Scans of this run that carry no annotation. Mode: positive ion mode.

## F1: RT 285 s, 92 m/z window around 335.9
357.219: 100 / 281.048: 91 / 344.490: 91 / 297.080: 64 / 344.826: 38 / 357.724: 33 / 282.047: 26 / 382.692: 25 / 348.674: 22 / 301.140: 20 / 312.003: 20 / 345.158: 19 / 298.080: 16 / 469.307: 16 / 283.043: 16 / 299.072: 15 / 120.078: 14 / 367.186: 14 / 308.087: 12 / 187.141: 11 / 381.137: 10 / 355.067: 10 / 368.191: 9 / 132.099: 8 / 349.173: 8 / 358.219: 8 / 313.898: 7 / 435.229: 7 / 327.804: 7 / 166.083: 6 / 383.190: 6 / 371.097: 6 / 295.185: 6 / 345.494: 6 / 319.154: 5 / 283.682: 5

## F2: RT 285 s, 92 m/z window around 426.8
405.697: 100 / 406.199: 37 / 582.299: 28 / 435.230: 22 / 413.761: 21 / 272.168: 18 / 566.361: 15 / 397.183: 12 / 229.090: 10 / 414.261: 10 / 583.301: 9 / 472.224: 9 / 406.697: 8 / 390.226: 7 / 388.669: 6 / 706.324: 5 / 283.684: 5 / 436.235: 5 / 567.364: 5 / 233.162: 5 / 397.684: 5 / 424.671: 4 / 376.157: 4 / 416.684: 4 / 472.725: 4 / 390.838: 4 / 469.309: 4 / 120.078: 4 / 689.298: 4 / 696.341: 4 / 679.312: 4 / 212.064: 4 / 537.764: 4 / 359.143: 3 / 184.068: 3

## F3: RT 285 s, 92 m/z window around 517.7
505.217: 100 / 566.362: 47 / 441.798: 42 / 528.206: 38 / 537.770: 32 / 537.268: 24 / 516.234: 22 / 506.228: 22 / 442.792: 19 / 445.791: 18 / 488.263: 17 / 888.455: 16 / 817.322: 16 / 504.254: 15 / 187.141: 15 / 459.812: 14 / 486.248: 14 / 557.604: 14 / 793.387: 13 / 889.461: 12 / 506.269: 12 / 424.667: 11 / 516.731: 10 / 443.799: 10 / 517.229: 10 / 487.232: 9 / 489.270: 9 / 482.828: 9 / 491.199: 9 / 495.212: 9 / 324.142: 9 / 557.939: 8 / 557.626: 8 / 490.277: 8 / 446.794: 7 / 502.242: 7

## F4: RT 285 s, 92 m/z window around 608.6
566.359: 100 / 582.299: 44 / 593.291: 37 / 567.364: 31 / 630.343: 19 / 585.750: 14 / 567.393: 12 / 586.243: 12 / 644.826: 12 / 280.095: 12 / 594.298: 11 / 645.337: 11 / 583.306: 10 / 571.356: 9 / 568.368: 9 / 586.274: 8 / 615.275: 8 / 590.342: 8 / 611.334: 8 / 598.243: 7 / 428.240: 7 / 593.317: 7 / 631.345: 7 / 597.278: 7 / 323.207: 7 / 355.064: 6 / 633.349: 5 / 553.342: 5 / 645.826: 5 / 1074.508: 5 / 494.209: 5 / 1016.428: 5 / 428.262: 5 / 633.754: 5 / 589.346: 5 / 634.281: 5

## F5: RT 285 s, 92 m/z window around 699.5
707.337: 100 / 696.342: 77 / 733.364: 73 / 708.353: 43 / 734.373: 34 / 893.411: 33 / 1022.459: 27 / 689.288: 27 / 706.328: 26 / 697.352: 26 / 708.312: 23 / 645.250: 22 / 417.236: 22 / 682.311: 22 / 709.352: 21 / 678.292: 20 / 769.404: 20 / 603.241: 18 / 689.155: 18 / 590.807: 18 / 567.273: 17 / 685.357: 17 / 627.677: 17 / 574.645: 16 / 567.580: 16 / 696.848: 16 / 537.767: 16 / 611.661: 15 / 602.271: 15 / 597.125: 15 / 641.347: 15 / 834.921: 15 / 528.643: 14 / 329.135: 14 / 900.411: 14 / 664.801: 13

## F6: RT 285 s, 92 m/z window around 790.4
810.386: 100 / 811.384: 43 / 826.513: 30 / 827.514: 13 / 812.396: 10 / 566.355: 6 / 764.374: 5 / 828.522: 4 / 832.358: 4

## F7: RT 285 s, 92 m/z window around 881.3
870.477: 100 / 871.483: 48 / 848.490: 17 / 872.478: 13 / 849.493: 6 / 886.451: 6 / 887.451: 4 / 848.521: 4 / 850.503: 3

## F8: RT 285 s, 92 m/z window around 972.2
870.473: 100 / 886.434: 62 / 871.481: 47 / 887.443: 40 / 902.419: 31 / 872.479: 27 / 943.428: 14 / 904.414: 13 / 892.450: 12 / 903.415: 12 / 902.234: 11 / 864.477: 11 / 864.446: 10 / 949.374: 8 / 944.461: 8 / 943.467: 8 / 893.463: 7 / 932.383: 7 / 727.442: 6 / 793.309: 6 / 924.380: 6 / 888.426: 6 / 888.461: 6 / 954.362: 6 / 773.353: 6 / 865.461: 5 / 799.343: 5 / 954.422: 5 / 905.434: 5 / 811.447: 5 / 955.440: 5 / 767.586: 5 / 908.428: 5 / 835.664: 4 / 794.395: 4 / 873.520: 4

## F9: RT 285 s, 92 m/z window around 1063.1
870.470: 100 / 1073.535: 91 / 886.447: 77 / 871.484: 75 / 902.412: 59 / 1031.467: 55 / 872.468: 44 / 887.452: 39 / 1074.537: 38 / 1032.449: 37 / 1075.541: 37 / 886.488: 36 / 830.340: 34 / 892.450: 33 / 1074.516: 32 / 919.487: 31 / 893.454: 29 / 865.466: 29 / 1001.491: 28 / 887.382: 28 / 896.400: 24 / 848.459: 23 / 903.447: 23 / 801.099: 23 / 798.672: 23 / 997.284: 23 / 870.516: 22 / 980.344: 22 / 949.510: 22 / 1074.586: 22 / 903.423: 22 / 707.312: 21 / 888.430: 21 / 887.507: 21 / 877.402: 21 / 864.483: 21

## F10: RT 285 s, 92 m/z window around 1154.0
886.465: 100 / 902.385: 83 / 1050.402: 58 / 973.323: 55 / 871.512: 55 / 954.943: 55 / 932.453: 54 / 926.392: 54 / 873.494: 53 / 870.474: 52 / 870.497: 52 / 964.744: 49 / 911.902: 45 / 887.391: 44 / 886.278: 44 / 939.401: 42 / 855.339: 40 / 805.246: 39 / 927.265: 36 / 907.414: 36 / 903.230: 36 / 870.449: 35 / 871.482: 35 / 864.457: 35 / 865.459: 35 / 848.320: 35 / 848.381: 35 / 1192.473: 34 / 820.441: 34 / 1162.075: 34 / 1159.740: 34 / 1124.963: 33 / 1083.202: 33 / 886.520: 32 / 1037.422: 32 / 999.167: 31

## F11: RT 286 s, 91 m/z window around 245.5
276.178: 100 / 276.513: 36 / 283.686: 17 / 469.308: 11 / 276.847: 10 / 233.162: 6 / 357.219: 6 / 244.163: 5 / 284.186: 5 / 120.079: 4 / 286.178: 3

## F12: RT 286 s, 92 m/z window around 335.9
357.219: 100 / 281.048: 98 / 297.080: 63 / 357.718: 36 / 344.493: 33 / 299.071: 25 / 282.048: 23 / 298.080: 22 / 312.004: 22 / 358.512: 20 / 368.682: 19 / 301.138: 18 / 344.824: 18 / 382.690: 16 / 283.045: 15 / 469.308: 14 / 358.852: 13 / 308.086: 13 / 348.676: 10 / 120.079: 10 / 369.184: 10 / 371.165: 10 / 355.065: 8 / 358.218: 8 / 384.179: 8 / 182.078: 8 / 313.906: 8 / 295.184: 7 / 367.191: 7 / 345.162: 7 / 368.195: 7 / 371.503: 6 / 136.074: 6 / 381.140: 6 / 371.098: 6 / 187.140: 6

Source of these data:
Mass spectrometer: TripleTOF 6600
